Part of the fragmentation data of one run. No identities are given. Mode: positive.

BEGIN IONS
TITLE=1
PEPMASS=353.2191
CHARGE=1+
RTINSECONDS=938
73.027 18
76.019 29
80.946 47
80.967 7
81.032 48
84.958 100
85.064 41
111.005 29
125.005 20
143.095 52
145.100 17
149.075 18
162.066 33
179.102 14
181.048 53
181.081 18
225.981 24
232.803 7
246.919 11
268.808 23
272.037 33
274.231 12
287.977 28
288.155 26
320.214 18
321.205 74
321.866 16
353.220 39
END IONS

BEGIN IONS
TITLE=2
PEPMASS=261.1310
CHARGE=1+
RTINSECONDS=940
69.069 2
96.863 4
109.053 13
145.193 3
159.116 13
174.932 7
183.129 6
197.889 18
197.924 2
197.949 1
203.107 14
203.148 1
257.887 1
261.131 100
END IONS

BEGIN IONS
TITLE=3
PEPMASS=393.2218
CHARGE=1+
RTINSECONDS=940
80.947 100
85.996 44
110.098 98
110.129 8
119.152 8
151.958 11
165.204 12
190.130 29
231.087 27
263.125 43
263.157 6
279.152 28
299.808 62
307.156 12
319.180 11
320.087 11
334.199 46
335.176 10
335.308 11
350.031 17
350.053 5
351.070 18
354.092 20
363.212 66
363.955 5
364.019 8
377.227 8
378.227 9
END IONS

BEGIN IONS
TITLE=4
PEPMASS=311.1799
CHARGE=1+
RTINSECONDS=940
80.022 45
90.977 100
124.045 99
124.072 11
124.093 5
135.012 25
164.869 18
165.053 32
168.106 50
168.141 5
180.174 42
181.905 9
193.225 7
197.118 41
206.125 27
209.113 16
214.157 46
218.861 15
251.158 17
252.905 49
252.993 22
255.148 10
265.765 11
269.071 7
279.348 7
280.052 11
293.135 33
293.174 5
END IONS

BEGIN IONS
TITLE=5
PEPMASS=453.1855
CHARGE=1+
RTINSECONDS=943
64.977 3
83.048 4
90.975 2
98.917 2
166.159 2
176.065 2
203.909 2
211.097 2
295.149 4
300.897 2
303.118 4
335.182 1
337.202 2
351.955 3
363.136 2
372.888 1
381.223 2
391.736 4
396.244 2
408.234 2
409.228 4
418.432 1
447.802 1
453.188 100
END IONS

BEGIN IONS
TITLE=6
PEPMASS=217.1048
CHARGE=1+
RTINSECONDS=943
70.979 100
71.012 42
71.037 7
71.052 10
77.035 3
77.920 17
82.944 59
82.965 8
85.051 14
88.074 24
88.090 3
90.074 32
113.962 69
126.970 8
170.005 21
175.149 42
201.089 64
217.102 75
END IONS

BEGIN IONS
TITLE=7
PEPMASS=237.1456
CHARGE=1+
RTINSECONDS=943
90.977 100
91.010 6
108.088 91
108.129 8
119.048 58
END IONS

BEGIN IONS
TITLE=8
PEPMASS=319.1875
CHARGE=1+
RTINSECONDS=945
84.958 25
84.998 1
139.005 4
142.074 27
142.126 2
159.103 16
180.800 4
186.910 21
205.964 15
205.993 2
222.946 25
222.989 3
319.184 100
END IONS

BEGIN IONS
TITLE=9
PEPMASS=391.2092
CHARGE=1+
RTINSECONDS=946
87.980 16
128.952 63
134.976 14
146.911 30
152.104 42
162.049 39
174.936 88
179.065 49
182.015 59
196.011 10
223.171 15
257.825 14
278.916 36
279.012 37
298.275 45
298.749 40
301.178 32
319.188 63
347.207 45
358.916 21
359.178 27
360.224 28
361.162 24
361.196 100
375.215 43
376.221 15
376.311 47
391.204 36
END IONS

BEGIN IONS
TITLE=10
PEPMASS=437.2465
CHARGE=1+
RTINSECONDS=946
165.046 35
170.019 17
179.102 47
196.099 47
202.107 36
211.061 22
211.090 20
220.932 55
233.989 15
239.113 29
250.915 15
251.128 89
259.087 28
279.152 23
291.194 70
321.124 79
321.163 39
323.801 69
328.886 33
339.216 42
352.902 14
354.952 44
373.197 16
376.917 15
401.069 100
401.155 9
408.443 20
431.915 69
END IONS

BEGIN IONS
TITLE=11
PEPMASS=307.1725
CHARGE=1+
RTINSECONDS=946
80.947 68
82.021 4
83.050 50
90.976 100
91.030 4
115.038 33
189.054 8
194.960 35
202.104 45
202.142 4
202.167 2
225.109 17
231.134 20
249.144 38
275.164 5
289.138 5
289.209 18
290.121 19
END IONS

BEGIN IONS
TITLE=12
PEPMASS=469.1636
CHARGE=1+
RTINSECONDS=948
63.014 2
107.967 2
135.003 5
154.892 2
189.053 4
192.028 8
219.133 3
223.039 1
226.952 4
236.294 2
253.950 6
264.955 3
265.953 3
266.928 4
297.167 2
331.733 2
353.014 6
356.019 4
360.188 3
385.096 2
396.080 1
399.141 3
424.791 4
435.072 3
454.773 4
455.751 6
469.167 100
END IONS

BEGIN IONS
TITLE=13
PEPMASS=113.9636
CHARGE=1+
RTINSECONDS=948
68.798 7
70.064 100
70.102 5
76.513 5
95.806 13
END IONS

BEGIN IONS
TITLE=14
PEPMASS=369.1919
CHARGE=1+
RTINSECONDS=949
62.058 45
79.052 23
83.010 70
85.997 80
98.919 54
107.083 25
123.041 52
123.964 11
139.072 30
140.107 43
182.034 24
197.079 13
197.906 11
211.088 13
213.117 99
235.060 27
237.106 16
239.053 50
252.891 38
253.124 10
255.237 43
267.153 36
284.851 58
305.752 12
309.198 100
310.193 15
326.843 22
353.148 35
END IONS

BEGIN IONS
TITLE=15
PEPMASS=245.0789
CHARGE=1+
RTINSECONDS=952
69.070 100
90.976 23
120.955 30
129.021 6
129.142 7
143.077 11
161.025 76
161.062 10
186.906 36
186.941 6
188.968 25
END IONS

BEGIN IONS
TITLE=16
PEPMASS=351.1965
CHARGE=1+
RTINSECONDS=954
80.947 21
90.977 10
101.057 10
107.966 3
109.029 6
111.082 27
152.999 21
161.134 5
167.796 16
181.081 11
191.102 14
209.116 18
215.888 9
219.104 15
220.828 18
220.854 3
221.115 18
261.149 12
277.139 13
277.167 3
278.209 4
310.360 6
319.184 17
321.205 100
321.933 3
321.965 3
322.206 13
333.149 13
END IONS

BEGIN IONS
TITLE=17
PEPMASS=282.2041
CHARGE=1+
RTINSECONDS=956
69.032 15
80.990 6
84.961 18
84.983 2
90.977 45
91.032 2
94.058 3
111.044 9
134.179 1
149.093 13
163.999 6
214.120 15
214.157 2
250.178 100
250.827 2
251.091 3
251.181 55
251.245 3
251.262 1
282.202 35
END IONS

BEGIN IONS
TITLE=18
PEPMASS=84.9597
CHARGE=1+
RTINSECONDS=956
62.087 100
72.496 66
END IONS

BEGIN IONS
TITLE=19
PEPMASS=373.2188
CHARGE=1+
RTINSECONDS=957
90.977 16
169.087 19
172.031 13
222.106 14
222.132 4
222.156 2
247.963 16
248.035 1
258.904 8
258.946 1
273.751 7
273.833 1
285.099 8
310.852 13
310.887 3
311.837 11
321.832 2
330.897 7
333.011 2
343.185 12
343.243 1
346.908 7
357.203 11
357.224 4
373.221 100
END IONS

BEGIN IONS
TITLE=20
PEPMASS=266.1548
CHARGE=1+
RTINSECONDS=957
70.076 19
70.084 7
80.946 19
84.961 72
84.984 9
85.002 5
99.101 4
107.010 100
107.071 5
109.145 7
136.867 8
151.060 11
157.893 65
159.875 37
159.903 5
170.028 3
183.830 22
191.912 2
207.187 9
225.077 56
233.744 24
234.729 5
250.162 35
251.210 65
END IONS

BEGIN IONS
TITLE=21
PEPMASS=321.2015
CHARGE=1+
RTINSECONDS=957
84.959 17
88.912 10
95.084 8
95.095 4
97.065 12
135.115 24
135.155 1
141.989 4
163.038 12
187.952 2
189.041 8
194.924 20
207.097 23
208.130 4
227.003 9
233.067 5
247.275 3
253.222 25
253.262 3
253.296 1
262.141 6
262.174 1
285.998 2
321.202 100
END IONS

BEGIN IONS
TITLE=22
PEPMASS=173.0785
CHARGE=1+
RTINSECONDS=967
60.987 24
61.011 3
72.937 87
86.951 32
86.972 3
91.053 6
96.962 100
100.932 57
100.959 8
100.980 2
105.034 25
109.065 38
109.094 3
115.007 37
118.027 46
118.066 3
118.083 2
146.081 12
146.865 6
160.100 3
173.077 42
END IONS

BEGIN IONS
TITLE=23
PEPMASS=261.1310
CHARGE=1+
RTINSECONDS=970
64.978 12
69.067 8
81.069 9
84.959 6
84.980 1
98.974 15
99.005 1
100.991 15
101.029 1
107.084 7
136.039 12
143.813 5
149.056 10
149.108 1
153.091 11
194.082 2
199.957 1
205.082 7
261.131 100
END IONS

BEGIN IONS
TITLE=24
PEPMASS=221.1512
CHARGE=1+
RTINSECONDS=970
69.071 26
77.037 15
90.976 59
91.013 5
96.935 100
96.977 4
97.948 12
119.086 28
141.934 70
141.985 7
149.907 35
150.025 27
END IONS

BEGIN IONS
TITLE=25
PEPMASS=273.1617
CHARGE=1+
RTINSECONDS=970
60.987 22
85.103 24
88.075 100
88.115 5
90.974 91
91.020 5
98.970 14
124.109 27
128.941 57
160.891 25
161.129 4
171.070 60
171.916 28
239.187 37
257.096 53
257.147 5
END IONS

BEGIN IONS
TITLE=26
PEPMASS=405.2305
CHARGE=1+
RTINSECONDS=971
87.977 86
87.995 12
88.018 5
135.001 79
142.936 23
177.074 36
215.847 92
252.906 22
253.905 7
261.197 15
264.148 58
264.194 8
271.150 27
272.141 9
322.963 59
324.025 14
333.859 10
339.156 64
347.187 42
349.193 16
358.158 100
358.848 23
360.245 33
361.160 41
361.800 15
366.110 38
395.833 14
405.227 45
END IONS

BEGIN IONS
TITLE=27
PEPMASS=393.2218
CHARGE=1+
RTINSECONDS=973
78.018 4
80.946 11
101.061 12
133.063 5
154.058 12
178.125 3
214.915 35
214.980 2
215.212 2
250.173 9
279.156 8
285.067 7
295.150 11
302.845 6
335.303 5
359.146 17
363.208 6
365.795 2
375.234 15
393.220 100
END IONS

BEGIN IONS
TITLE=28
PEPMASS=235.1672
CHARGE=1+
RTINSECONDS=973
98.918 61
133.100 24
151.862 100
151.899 7
151.916 5
158.897 38
160.957 41
165.936 37
194.854 7
220.982 22
END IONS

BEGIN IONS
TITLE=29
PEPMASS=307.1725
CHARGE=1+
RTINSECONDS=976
96.017 63
101.059 96
133.063 58
144.010 45
144.036 9
144.848 17
190.895 100
190.935 6
190.960 4
192.021 97
207.098 36
207.127 8
207.159 4
233.013 56
236.161 37
243.107 16
244.172 51
244.220 8
247.132 37
249.731 7
266.155 27
266.185 9
275.162 34
284.189 5
289.177 100
289.261 5
290.143 27
293.021 64
END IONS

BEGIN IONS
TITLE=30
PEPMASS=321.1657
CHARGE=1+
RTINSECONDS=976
80.062 93
80.085 12
82.981 32
98.975 100
163.110 48
163.133 10
165.089 75
165.124 8
165.146 4
167.060 56
186.909 28
186.938 5
193.120 59
202.109 55
202.167 4
209.937 4
221.113 36
224.034 85
233.069 24
241.010 9
243.052 60
243.176 40
245.228 21
250.137 6
289.250 9
292.154 51
306.182 8
321.165 98
END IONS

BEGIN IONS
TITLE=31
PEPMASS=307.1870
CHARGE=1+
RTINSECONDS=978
81.031 22
81.097 10
82.944 40
84.046 48
99.104 100
124.111 99
133.102 90
133.139 5
158.986 36
195.064 65
202.884 72
209.111 11
220.103 22
220.154 95
220.208 5
228.797 11
229.035 16
233.152 54
235.126 68
237.140 20
257.953 40
260.163 12
290.211 82
291.699 9
307.188 84
END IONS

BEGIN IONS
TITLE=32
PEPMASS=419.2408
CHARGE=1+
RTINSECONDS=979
64.977 30
80.948 16
90.976 100
91.014 5
155.028 8
168.137 29
168.173 5
191.139 19
194.116 4
218.949 9
219.837 5
233.071 28
249.112 18
250.915 4
257.111 22
259.081 6
259.168 16
263.158 11
277.102 25
297.188 12
333.169 14
389.227 14
391.206 4
403.241 51
403.299 4
403.488 7
END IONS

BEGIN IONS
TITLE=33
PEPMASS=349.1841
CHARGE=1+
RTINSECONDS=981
81.070 12
107.084 8
125.094 7
137.963 11
150.065 5
150.103 1
183.030 10
197.130 7
204.872 1
225.849 11
229.051 10
235.094 10
235.172 1
250.854 1
262.832 3
262.866 1
267.326 2
314.082 12
314.154 1
319.056 8
331.119 6
332.062 2
333.163 8
349.182 100
END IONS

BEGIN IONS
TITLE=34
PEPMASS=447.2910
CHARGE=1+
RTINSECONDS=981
124.110 7
125.092 14
125.162 3
149.098 7
184.890 5
195.923 1
203.104 15
203.177 1
205.121 4
217.903 5
239.093 1
266.812 10
275.128 4
293.134 8
299.057 3
309.130 2
347.212 7
347.257 1
360.787 1
373.217 6
373.256 1
390.256 2
391.248 2
404.210 7
419.205 5
430.254 4
447.292 100
END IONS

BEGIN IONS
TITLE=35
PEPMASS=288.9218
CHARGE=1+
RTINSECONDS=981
90.976 100
91.016 6
95.084 32
95.112 3
96.936 38
96.965 3
119.035 5
157.066 9
186.149 10
217.117 12
231.131 49
231.177 4
232.952 2
235.120 25
235.153 4
END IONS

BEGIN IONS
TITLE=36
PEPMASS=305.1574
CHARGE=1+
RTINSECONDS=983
73.063 1
84.961 10
85.005 1
96.079 13
96.107 2
121.956 1
145.140 2
171.029 9
190.024 13
190.071 1
191.095 7
191.142 1
193.083 2
236.133 8
236.186 1
276.163 16
289.139 1
305.155 100
END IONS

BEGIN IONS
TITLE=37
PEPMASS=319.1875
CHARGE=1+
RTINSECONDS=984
80.947 28
90.976 24
91.055 41
95.082 14
111.962 2
121.099 69
162.125 31
167.065 49
167.110 2
197.765 14
223.087 6
230.917 7
239.261 5
245.108 13
249.107 49
249.176 2
260.171 3
278.151 25
301.797 15
303.157 14
303.195 3
304.031 2
319.187 100
END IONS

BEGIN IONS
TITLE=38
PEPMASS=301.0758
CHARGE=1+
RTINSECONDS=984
74.060 58
74.076 11
107.084 62
107.140 3
113.985 51
114.010 10
128.142 32
128.987 40
129.033 3
146.980 64
147.041 4
181.848 10
230.889 100
230.980 3
242.251 16
END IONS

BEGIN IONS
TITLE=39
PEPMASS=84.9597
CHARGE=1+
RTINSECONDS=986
60.987 100
61.009 8
61.021 3
END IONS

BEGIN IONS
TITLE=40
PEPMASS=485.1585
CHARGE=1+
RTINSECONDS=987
95.086 42
107.047 35
167.006 26
207.095 25
224.925 8
237.146 22
250.111 14
255.895 21
282.907 14
288.924 100
290.925 25
302.938 30
337.192 22
351.030 24
353.780 18
356.854 15
367.280 21
372.824 18
391.213 10
393.064 31
399.264 15
415.157 28
439.215 5
439.514 5
440.126 16
440.237 27
447.183 55
457.328 10
END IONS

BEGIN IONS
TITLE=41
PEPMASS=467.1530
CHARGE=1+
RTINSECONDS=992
64.977 6
68.010 14
80.949 20
81.034 11
83.049 18
121.100 20
123.040 14
132.902 11
133.065 91
134.066 22
189.040 12
208.131 8
210.116 9
222.045 7
235.092 15
256.923 10
271.074 11
289.104 6
297.130 35
301.105 23
305.118 11
305.169 8
319.114 100
337.195 13
341.158 10
351.039 7
397.253 7
451.168 21
END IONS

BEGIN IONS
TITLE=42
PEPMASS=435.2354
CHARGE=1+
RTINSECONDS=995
80.946 20
85.064 15
90.978 26
137.060 36
149.057 28
158.902 34
169.926 25
183.061 16
183.071 11
188.135 6
222.148 6
224.899 8
257.941 28
273.271 13
337.158 22
344.120 13
350.106 22
353.071 6
355.225 7
363.168 14
369.958 11
380.048 7
389.169 12
389.214 36
395.975 8
406.065 17
432.800 7
435.236 100
END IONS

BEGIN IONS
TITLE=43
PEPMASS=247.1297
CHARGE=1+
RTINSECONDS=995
80.968 14
81.069 72
81.095 7
92.058 81
97.028 43
99.087 3
107.033 76
107.061 5
145.030 100
148.115 14
165.110 48
165.159 3
165.201 15
177.185 19
233.082 43
END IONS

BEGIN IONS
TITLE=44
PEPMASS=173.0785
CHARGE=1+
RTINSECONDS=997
88.018 11
88.075 94
90.900 25
99.067 52
101.939 74
101.980 3
115.075 18
115.087 4
132.067 52
132.099 2
132.142 2
142.124 25
145.996 9
146.082 100
146.114 8
END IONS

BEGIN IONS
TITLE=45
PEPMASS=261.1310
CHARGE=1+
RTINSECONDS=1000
146.931 14
146.969 1
176.897 11
176.956 2
190.024 7
190.046 2
190.082 9
190.118 1
190.142 1
204.813 13
204.896 1
214.885 2
217.108 14
217.181 1
233.840 1
257.046 8
261.131 100
END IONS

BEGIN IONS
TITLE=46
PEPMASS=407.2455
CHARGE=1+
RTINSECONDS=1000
80.947 99
95.048 55
141.108 6
177.086 12
177.113 48
186.913 7
193.084 30
204.953 42
221.051 8
223.092 11
235.088 34
259.104 33
293.137 8
308.152 10
311.076 30
316.266 14
333.087 17
334.216 10
336.189 51
347.261 69
352.241 17
359.217 13
377.225 55
378.234 27
389.263 36
392.217 40
399.375 5
407.240 100
END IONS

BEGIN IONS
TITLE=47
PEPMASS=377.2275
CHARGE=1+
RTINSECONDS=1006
90.977 41
125.025 15
139.071 100
139.110 8
182.934 21
198.146 23
222.986 11
242.949 36
246.854 43
250.155 38
251.125 30
261.782 29
285.155 8
290.930 27
291.868 71
303.941 14
304.346 12
311.839 8
321.148 19
321.199 17
331.187 34
333.696 11
345.205 12
347.215 46
347.786 10
361.117 23
361.236 53
377.227 82
END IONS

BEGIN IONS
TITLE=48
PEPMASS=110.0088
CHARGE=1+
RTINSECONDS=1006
66.032 100
66.079 9
66.090 5
68.979 32
96.043 69
96.084 3
99.963 48
END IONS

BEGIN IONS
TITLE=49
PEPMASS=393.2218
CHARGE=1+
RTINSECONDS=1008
94.856 8
100.935 8
203.070 100
209.077 62
209.139 4
217.120 86
217.161 8
238.149 70
249.107 25
249.127 9
251.062 21
251.131 32
257.109 27
266.170 35
266.863 22
266.889 22
279.118 61
279.191 4
280.885 46
288.130 32
310.890 29
333.173 59
341.203 25
341.751 15
355.717 14
363.209 84
364.060 19
374.717 6
END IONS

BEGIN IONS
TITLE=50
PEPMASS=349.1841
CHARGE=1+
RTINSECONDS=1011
125.020 15
125.063 1
142.934 6
161.918 1
204.202 2
205.962 21
206.028 1
209.114 4
220.129 1
222.148 6
222.178 1
223.094 2
234.076 11
235.101 6
262.180 10
277.137 4
289.270 10
311.125 2
317.154 8
319.224 7
349.189 100
END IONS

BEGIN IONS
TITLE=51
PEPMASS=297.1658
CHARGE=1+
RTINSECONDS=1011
70.993 84
84.958 88
84.990 7
89.059 65
91.079 5
121.099 100
121.127 19
122.950 52
133.065 75
151.068 26
184.130 41
185.133 71
212.867 72
214.922 64
215.918 50
223.919 15
226.217 74
226.278 6
226.888 21
246.204 14
266.225 15
285.886 37
END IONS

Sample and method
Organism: Homo sapiens
Acquired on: 6540 Q-TOF LC/MS
Preparation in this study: Intracellular metabolites extracted with cold acetonitrile/water and methanol:ACN:water; HSS T3 C18 reversed-phase UPLC, Agilent 6540 Q-TOF, positive mode, data-dependent MS/MS.
Time: 16 h
Material: MAIT cells (CD161+ TCR Va7.2+), intracellular extract
Treatment: anti-CD3/CD28 antibodies
Project: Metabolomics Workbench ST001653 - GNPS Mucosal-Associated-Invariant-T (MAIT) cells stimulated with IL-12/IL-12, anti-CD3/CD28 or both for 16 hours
